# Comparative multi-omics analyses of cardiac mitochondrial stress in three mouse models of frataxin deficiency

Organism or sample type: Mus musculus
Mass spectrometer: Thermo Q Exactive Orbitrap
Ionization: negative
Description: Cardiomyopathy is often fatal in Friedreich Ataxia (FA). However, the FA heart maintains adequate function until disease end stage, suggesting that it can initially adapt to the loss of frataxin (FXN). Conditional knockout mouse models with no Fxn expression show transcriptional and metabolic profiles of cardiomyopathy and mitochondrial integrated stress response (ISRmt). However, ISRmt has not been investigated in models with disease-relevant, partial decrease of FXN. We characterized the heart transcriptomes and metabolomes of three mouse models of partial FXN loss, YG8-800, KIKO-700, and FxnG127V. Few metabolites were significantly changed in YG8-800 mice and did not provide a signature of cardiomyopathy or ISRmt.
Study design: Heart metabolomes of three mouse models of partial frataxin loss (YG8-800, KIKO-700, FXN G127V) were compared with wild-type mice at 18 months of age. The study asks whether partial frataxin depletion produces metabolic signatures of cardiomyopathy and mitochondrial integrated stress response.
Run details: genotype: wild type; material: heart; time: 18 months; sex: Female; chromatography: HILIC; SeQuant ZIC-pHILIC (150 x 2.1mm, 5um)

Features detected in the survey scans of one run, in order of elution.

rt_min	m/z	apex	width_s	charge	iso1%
3.51	137.044	1.6e4	9	-	-
3.53	109.008	4.4e4	208	-	-
3.53	278.063	3.1e4	24	-	-
3.53	150.002	2.8e4	106	-	-
3.53	116.080	2.6e4	50	-	-
3.53	143.054	2.0e4	53	-	-
3.55	208.065	9.4e4	23	-	-
3.55	125.900	2.8e4	18	-	-
3.55	164.994	2.1e4	97	-	-
3.55	229.144	1.7e4	8	-	-
3.57	176.093	5.0e4	26	-	-
3.57	174.023	2.2e4	21	-	-
3.57	108.974	1.9e4	111	-	-
3.60	301.104	1.7e5	27	-	-
3.60	304.078	1.1e5	26	-	-
3.60	149.989	9.6e4	40	-	-
3.60	109.034	1.9e4	27	-	-
3.60	195.077	1.7e4	10	-	-
3.62	279.057	7.6e4	27	-	-
3.62	242.086	2.9e4	27	-	-
3.64	130.042	5.5e4	9	-	-
3.66	112.988	6.3e4	12	-	-
3.66	97.041	2.1e4	69	-	-
3.66	144.111	1.8e4	30	-	-
3.66	297.243	1.6e4	14	-	-
3.68	302.107	2.8e4	22	-	-
3.70	169.834	1.6e4	21	-	-
3.75	287.088	4.6e4	26	-	-
3.75	106.041	2.1e4	163	-	-
3.77	114.936	1.5e5	17	-	-
3.77	98.949	1.1e5	14	-	-
3.77	215.994	1.8e4	87	-	-
3.77	164.028	1.6e4	55	-	-
3.79	130.042	5.4e4	10	-	-
3.79	138.028	2.7e4	50	-	-
3.81	100.946	4.4e4	14	-	-
3.81	166.994	2.0e4	86	-	-
3.81	234.976	1.7e4	18	-	-
3.83	177.048	2.7e4	50	-	-
3.83	271.046	2.2e4	102	-	-
3.85	211.072	4.8e4	27	-	-
3.88	149.946	3.2e4	40	-	-
3.88	220.101	2.7e4	26	-	-
3.88	277.144	1.9e4	66	-	-
3.88	253.018	1.9e4	14	-	-
3.90	126.970	2.0e4	27	-	-
3.90	198.041	2.0e4	61	-	-
3.90	231.087	1.8e4	60	-	-
3.92	125.900	3.2e4	18	-	-
3.92	209.057	2.1e4	153	-	-
3.94	130.042	5.8e4	10	-	-
3.94	154.026	4.6e4	79	-	-
3.96	114.936	1.5e5	13	-	-
3.96	182.082	2.4e4	59	-	-
3.96	157.025	2.0e4	161	-	-
3.96	120.045	1.8e4	19	-	-
3.98	109.001	4.5e4	62	-	-
3.98	109.001	4.3e4	57	-	-
3.98	248.079	2.8e4	26	-	-
3.98	177.034	2.5e4	185	-	-
3.98	156.912	1.9e4	14	-	-
3.98	113.049	1.8e4	66	-	-
3.98	239.067	1.8e4	27	-	-
3.98	157.014	1.7e4	38	-	-
3.98	183.077	1.7e4	47	-	-
3.98	166.026	1.6e4	57	-	-
4.00	109.009	1.9e4	65	-	-
4.00	151.008	1.8e4	57	-	-
4.00	212.056	1.7e4	51	-	-
4.03	129.030	1.5e5	25	-	-
4.03	92.928	6.2e4	106	-	-
4.03	177.055	2.0e4	88	-	-
4.03	184.938	1.9e4	100	-	-
4.03	362.218	1.6e4	31	-	-
4.05	121.041	4.2e4	9	-	-
4.05	202.108	3.3e4	35	-	-
4.05	308.100	2.9e4	21	-	-
4.05	194.906	2.0e4	53	-	-
4.05	301.056	1.6e4	17	-	-
4.07	84.991	7.9e4	5	-	-
4.07	236.093	2.6e4	35	-	-
4.07	172.025	2.0e4	66	-	-
4.07	183.041	1.7e4	68	-	-
4.07	217.035	1.6e4	16	-	-
4.09	143.054	2.1e4	50	-	-
4.11	121.944	7.8e4	163	-	-
4.11	94.925	3.9e4	107	-	-
4.11	118.030	2.0e4	136	-	-
4.13	213.044	5.9e4	21	-	-
4.13	130.042	5.0e4	8	-	-
4.13	109.034	1.8e4	83	-	-
4.16	144.111	1.6e4	39	-	-
4.16	138.067	1.6e4	22	-	-
4.18	125.900	2.8e4	12	-	-
4.20	215.994	2.0e4	44	-	-
4.22	121.041	4.4e4	12	-	-
4.22	187.061	2.8e4	39	-	-
4.22	206.082	2.6e4	31	-	-
4.22	164.028	1.7e4	16	-	-
4.22	195.933	1.7e4	21	-	-
4.22	177.905	1.6e4	42	-	-
4.24	152.001	1.7e4	38	-	-
4.24	96.987	1.6e4	26	-	-
4.26	164.994	1.7e4	16	-	-
4.29	234.976	1.8e4	18	-	-
4.31	172.025	1.8e4	12	-	-
4.33	264.109	2.7e4	19	-	-
4.35	234.098	1.2e5	35	-	-
4.35	112.990	2.1e4	17	-	-
4.35	128.018	1.8e4	133	-	-
4.37	132.057	1.9e4	27	-	-
4.39	157.033	1.7e4	66	-	-
4.42	121.041	4.8e4	10	-	-
4.42	136.051	1.7e4	31	-	-
4.46	110.044	1.8e4	101	-	-
4.46	131.054	1.6e4	23	-	-
4.48	146.908	1.1e5	21	-	-
4.48	220.082	2.6e4	31	-	-
4.48	160.868	2.5e4	12	-	-
4.48	171.831	1.9e4	26	-	-
4.48	105.955	1.9e4	16	-	-
4.48	205.025	1.8e4	13	-	-
4.48	138.028	1.8e4	55	-	-
4.48	183.077	1.7e4	6	-	-
4.50	147.946	1.3e5	17	-	-
4.50	160.040	1.1e5	27	-	-
4.50	223.798	5.6e4	18	-	-
4.50	148.906	4.7e4	21	-	-
4.52	125.900	1.7e5	19	-	-
4.52	203.869	1.4e5	13	-	-
4.52	214.833	1.3e5	12	-	-
4.52	205.867	1.2e5	13	-	-
4.52	212.835	1.1e5	13	-	-
4.52	127.897	6.5e4	19	-	-
4.52	221.800	5.0e4	21	-	-
4.52	216.830	3.7e4	13	-	-
4.52	238.927	3.3e4	17	-	-
4.52	225.796	3.2e4	19	-	-
4.52	207.865	2.4e4	12	-	-
4.52	130.061	2.2e4	70	-	-
4.52	154.942	1.7e4	12	-	-
4.55	149.945	6.8e4	21	-	-
4.55	103.957	3.6e4	19	-	-
4.55	204.981	1.9e4	14	-	-
4.57	169.834	4.7e4	42	-	-
4.57	180.038	4.5e4	22	-	-
4.57	167.837	4.0e4	42	-	-
4.57	158.871	3.1e4	19	-	-
4.57	192.103	2.0e4	128	-	-
4.57	102.028	1.8e4	48	-	-
4.59	261.134	2.3e4	31	-	-
4.61	93.009	2.4e4	121	-	-
4.61	82.972	1.9e4	21	-	-
4.61	176.981	1.6e4	13	-	-
4.63	287.088	1.6e5	18	-	-
4.63	134.865	2.2e4	35	-	-
4.63	174.077	2.2e4	52	-	-
4.63	150.948	1.7e4	6	-	-
4.65	265.041	1.3e5	18	-	-
4.65	172.098	6.2e4	35	-	-
4.65	132.868	4.3e4	37	-	-
4.65	177.048	2.8e4	50	-	-
4.65	239.067	1.8e4	27	-	-
4.65	199.072	1.7e4	65	-	-
4.65	269.212	1.6e4	92	-	-
4.65	168.041	1.6e4	24	-	-
4.65	177.055	1.6e4	9	-	-
4.67	121.041	4.3e4	14	-	-
4.67	122.072	4.0e4	101	-	-
4.67	273.073	3.7e4	18	-	-
4.70	290.063	1.4e5	19	-	-
4.70	228.071	3.1e4	18	-	-
4.72	132.982	1.9e4	89	-	-
4.72	222.077	1.6e4	20	-	-
4.74	200.051	6.1e4	17	-	-
4.74	136.015	2.0e4	153	-	-
4.74	126.970	1.7e4	33	-	-
4.74	112.017	1.7e4	13	-	-
4.74	262.002	1.7e4	9	-	-
4.74	194.082	1.6e4	19	-	-
4.76	192.088	9.3e4	15	-	-
4.76	149.989	7.3e4	28	-	-
4.76	174.019	1.9e4	29	-	-
4.76	125.044	1.6e4	49	-	-
4.78	109.000	3.9e4	36	-	-
4.78	172.830	3.9e4	33	-	-
4.78	225.073	2.5e4	11	-	-
4.78	152.012	2.2e4	82	-	-
4.78	219.977	2.1e4	43	-	-
4.78	203.092	1.6e4	9	-	-
4.80	198.054	1.9e5	17	-	-
4.80	222.098	1.3e5	18	1	11
4.82	120.066	2.1e4	14	-	-
4.85	170.833	6.4e4	96	-	-
4.85	170.028	1.7e4	10	-	-
4.87	192.067	1.6e5	22	-	-
4.87	130.014	2.0e4	25	-	-
4.87	194.049	1.8e4	9	-	-
4.89	172.025	1.8e4	33	-	-
4.91	206.075	3.9e4	14	-	-
